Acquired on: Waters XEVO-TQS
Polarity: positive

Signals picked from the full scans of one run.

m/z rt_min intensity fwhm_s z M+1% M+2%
175.093 21.99 6.7e6 22 - - -
101.787 21.99 6.1e6 47 - - -
209.920 22.04 5.4e6 47 - - -
81.683 22.10 8.9e6 180 - - -
81.427 22.10 8.5e6 183 - - -
304.540 22.10 5.8e6 28 - - -
81.107 22.15 7.3e6 66 - - -
150.381 22.15 5.8e6 32 - - -
102.107 22.26 7.9e6 215 - - -
217.219 22.26 5.8e6 231 - - -
191.995 22.31 5.2e6 32 - - -
102.235 22.36 7.6e6 155 - - -
211.969 22.36 6.4e6 70 - - -
212.097 22.36 5.6e6 85 - - -
102.043 22.41 7.3e6 111 - - -
132.198 22.41 5.6e6 22 - - -
146.155 22.41 5.5e6 155 - - -
102.171 22.47 7.7e6 180 - - -
206.975 22.47 5.6e6 32 - - -
309.725 22.52 6.4e6 187 - - -
252.877 22.52 5.3e6 79 - - -
101.979 22.57 6.5e6 244 - - -
182.327 22.57 5.7e6 206 - - -
253.133 22.62 6.2e6 98 - - -
90.711 22.62 6.1e6 47 - - -
145.899 22.62 5.5e6 158 - - -
165.682 22.68 6.3e6 313 - - -
252.429 22.68 5.9e6 47 - - -
101.915 22.78 6.3e6 165 - - -
253.069 22.78 5.5e6 35 - - -
124.387 22.84 1.1e7 440 - - -
81.299 22.84 9.0e6 199 - - -
146.091 22.84 5.3e6 123 - - -
81.235 22.89 9.2e6 202 - - -
81.811 22.89 6.4e6 136 - - -
81.747 22.94 1.0e7 212 - - -
227.590 22.94 6.2e6 44 - - -
166.322 22.94 6.1e6 127 - - -
212.161 22.94 5.8e6 54 - - -
332.835 22.94 5.2e6 73 - - -
145.963 22.94 5.2e6 70 - - -
81.107 22.99 7.4e6 85 - - -
101.851 22.99 6.5e6 212 - - -
149.996 22.99 5.3e6 44 - - -
181.687 23.05 6.1e6 41 - - -
167.923 23.05 5.8e6 38 - - -
145.835 23.05 5.8e6 136 - - -
90.391 23.05 5.7e6 22 - - -
202.494 23.05 5.2e6 120 - - -
81.555 23.10 9.3e6 193 - - -
331.747 23.10 6.1e6 38 - - -
81.363 23.15 9.3e6 202 - - -
142.762 23.15 6.1e6 41 - - -
142.826 23.15 5.6e6 54 - - -
217.283 23.15 5.2e6 63 - - -
147.308 23.26 6.6e6 320 - - -
211.905 23.26 5.4e6 47 - - -
81.491 23.31 9.5e6 161 - - -
202.558 23.31 6.8e6 95 - - -
102.299 23.31 5.9e6 136 - - -
279.317 23.31 5.9e6 25 - - -
345.830 23.36 5.3e6 66 - - -
146.027 23.42 6.4e6 288 - - -
309.661 23.42 5.6e6 98 - - -
158.896 23.57 7.1e6 38 - - -
167.923 23.57 5.6e6 25 - - -
207.167 23.57 5.5e6 44 - - -
307.228 23.57 5.2e6 51 - - -
165.746 23.63 6.8e6 433 - - -
143.722 23.63 5.5e6 25 - - -
304.028 23.68 5.4e6 63 - - -
225.669 23.73 5.9e6 54 - - -
310.301 23.84 5.2e6 35 - - -
182.327 23.89 5.4e6 16 - - -
203.646 23.94 5.9e6 32 - - -
141.481 23.94 5.8e6 63 - - -
306.716 24.00 5.9e6 44 - - -
144.170 24.05 5.7e6 120 - - -
203.326 24.15 5.7e6 155 - - -
211.393 24.42 5.5e6 41 - - -
